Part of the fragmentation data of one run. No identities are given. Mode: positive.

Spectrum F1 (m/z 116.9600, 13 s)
strong (>30%): 70.0654
medium (5-30%): 75.9356 74.9378 57.9353 71.0687 93.9459 76.9332 100.0243
weak (<5%): 92.9481

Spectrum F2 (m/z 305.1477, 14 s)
strong (>30%): 169.9858 122.9246
medium (5-30%): 142.9481 197.9522 153.9492 279.9550 185.9594 151.9511 286.9915 169.9650 215.9622 191.0768 226.9684 84.0809
weak (<5%): 237.0698 124.9382 222.9828 196.9593 197.0641

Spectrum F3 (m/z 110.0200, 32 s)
strong (>30%): 87.0041
medium (5-30%): 77.9989 69.9343 72.9373 96.0094 88.0043

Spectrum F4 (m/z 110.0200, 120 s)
strong (>30%): 87.0041
medium (5-30%): 77.9989 81.0701 96.0093 69.9343 72.9374 88.0043

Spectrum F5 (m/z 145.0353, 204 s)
strong (>30%): 122.0192
medium (5-30%): 121.9661 84.9597 97.0076

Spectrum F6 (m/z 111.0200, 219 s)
strong (>30%): 88.0043 87.0041 70.9421 97.0096 70.9581
medium (5-30%): 69.9343 88.9524 88.9683 98.0073 89.0021 96.0092 72.9374 77.9990

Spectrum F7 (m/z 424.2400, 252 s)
strong (>30%): 424.2388
medium (5-30%): 78.9199 242.9284 231.0137 55.9634

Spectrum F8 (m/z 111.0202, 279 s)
strong (>30%): 88.0043 87.0041 97.0095
medium (5-30%): 70.9581 70.9421 89.0019 69.9343 88.9685 98.0072 88.9524 77.9989 96.0093

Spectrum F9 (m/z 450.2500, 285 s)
strong (>30%): 450.2551 319.1506
medium (5-30%): 320.1543 411.8781 203.7719 117.1555 298.6764 77.0734

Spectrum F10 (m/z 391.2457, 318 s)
strong (>30%): 391.2481
medium (5-30%): 147.0423
weak (<5%): 93.0700 104.8780 56.9991

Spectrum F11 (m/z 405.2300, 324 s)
strong (>30%): 405.2249 317.1354
medium (5-30%): 239.0901 318.1394 306.0551 345.0796 266.3174

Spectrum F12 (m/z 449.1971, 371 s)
strong (>30%): 449.1967 172.9519 154.9414
medium (5-30%): 210.9687 136.9311 228.9784 190.9634 315.1114 272.9265

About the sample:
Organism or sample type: Mus musculus
Mass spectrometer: Q Exactive
Sample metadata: method: C18 reverse phase, positive ESI, Q Exactive; extract: methanol-water (1:1); material: uterus; sex: female
Study: ABX 3D Mouse Plates 17-21
